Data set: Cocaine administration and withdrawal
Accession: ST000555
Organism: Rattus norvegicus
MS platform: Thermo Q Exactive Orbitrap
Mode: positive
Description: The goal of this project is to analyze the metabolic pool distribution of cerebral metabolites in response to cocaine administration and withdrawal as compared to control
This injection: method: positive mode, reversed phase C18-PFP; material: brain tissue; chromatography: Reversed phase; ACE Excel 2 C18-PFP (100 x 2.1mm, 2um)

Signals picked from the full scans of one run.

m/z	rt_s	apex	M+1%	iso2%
492.2	170	3.9e5	-	-
808.7	170	3.5e5	-	-
648.1	170	5.3e5	-	-
486.5	170	5.0e5	-	-
679.5	171	3.1e5	-	-
166.1	171	2.9e5	-	-
510.0	171	6.9e5	-	-
377.2	172	5.1e6	20	3
752.6	172	5.3e5	-	-
96.0	172	2.5e5	-	-
236.0	173	2.0e5	-	-
592.5	174	7.0e5	-	-
506.5	174	2.9e5	-	-
789.3	174	2.1e5	76	-
570.6	174	1.6e5	-	-
674.7	174	1.4e5	33	12
627.9	174	1.3e5	40	-
811.0	174	3.1e5	-	-
667.0	174	2.0e5	-	-
973.1	174	6.1e5	-	-
972.9	175	5.3e5	-	-
624.4	175	1.4e5	22	-
654.9	175	2.0e5	24	-
373.1	175	1.5e5	27	-
818.4	176	2.4e5	31	-
375.2	176	1.5e5	33	-
244.1	176	1.2e7	12	-
246.1	176	1.1e7	10	1
488.6	176	2.9e5	32	-
486.6	176	1.9e5	-	-
490.6	176	1.6e5	26	-
440.8	177	1.9e5	-	-
441.8	177	1.8e5	-	-
641.9	177	1.6e5	-	-
439.9	177	1.5e5	-	-
438.7	177	1.5e5	-	-
855.4	177	1.3e5	49	-
196.0	177	3.1e5	-	-
197.1	177	2.3e5	-	-
702.2	178	3.2e5	20	-
877.3	178	2.2e5	37	11
432.2	178	5.2e5	20	-
599.6	178	1.3e6	-	-
798.8	178	4.4e5	-	-
479.7	178	2.0e5	-	-
90.3	179	2.0e5	-	-
444.8	179	1.5e5	-	-
596.0	181	4.5e5	-	-
559.7	181	1.4e5	-	-
214.1	182	2.6e5	19	-
794.1	182	2.4e5	-	-
786.4	182	1.4e5	-	-
590.2	182	1.3e5	-	-
237.1	182	2.4e5	13	-
595.2	183	1.7e5	-	-
771.0	184	1.1e6	-	-
617.0	184	2.8e5	-	-
713.6	184	1.4e5	29	13
770.3	184	1.3e5	-	-
476.3	185	5.2e5	22	4
578.6	185	1.6e5	19	-
95.5	186	1.2e5	-	-
813.6	186	1.3e5	15	-
813.2	187	1.4e5	-	-
376.0	188	2.9e5	20	-
160.2	188	2.0e5	-	-
234.1	189	3.2e6	14	2
217.1	189	1.8e6	12	2
139.2	189	7.0e5	10	-
267.1	189	6.2e5	14	7
449.6	189	2.8e5	18	-
239.2	189	2.4e5	12	-
454.9	189	1.7e5	27	-
170.9	189	1.5e5	-	-
293.2	190	1.3e5	23	-
736.5	192	1.4e5	-	-
520.3	192	4.5e5	26	7
588.0	193	2.0e5	-	-
236.0	194	1.3e5	16	-
95.4	198	1.4e5	-	-
564.3	198	3.2e5	31	7
96.0	200	3.2e5	-	-
151.2	201	2.2e6	16	3
150.2	201	2.1e5	-	-
608.3	203	2.3e5	29	11
313.2	203	1.4e5	-	-
102.2	205	3.8e5	-	-
470.0	206	5.6e5	23	4
453.4	206	3.8e5	30	6
247.1	206	2.6e5	18	-
475.4	206	1.9e5	25	9
263.9	207	1.3e5	-	-
335.2	208	2.5e5	23	-
652.3	208	1.9e5	33	10
130.2	208	1.5e5	-	-
199.0	209	2.7e6	14	-
204.1	209	2.3e5	-	-
181.2	210	9.5e6	-	-
198.0	210	8.6e6	-	-
182.2	210	2.7e6	14	-
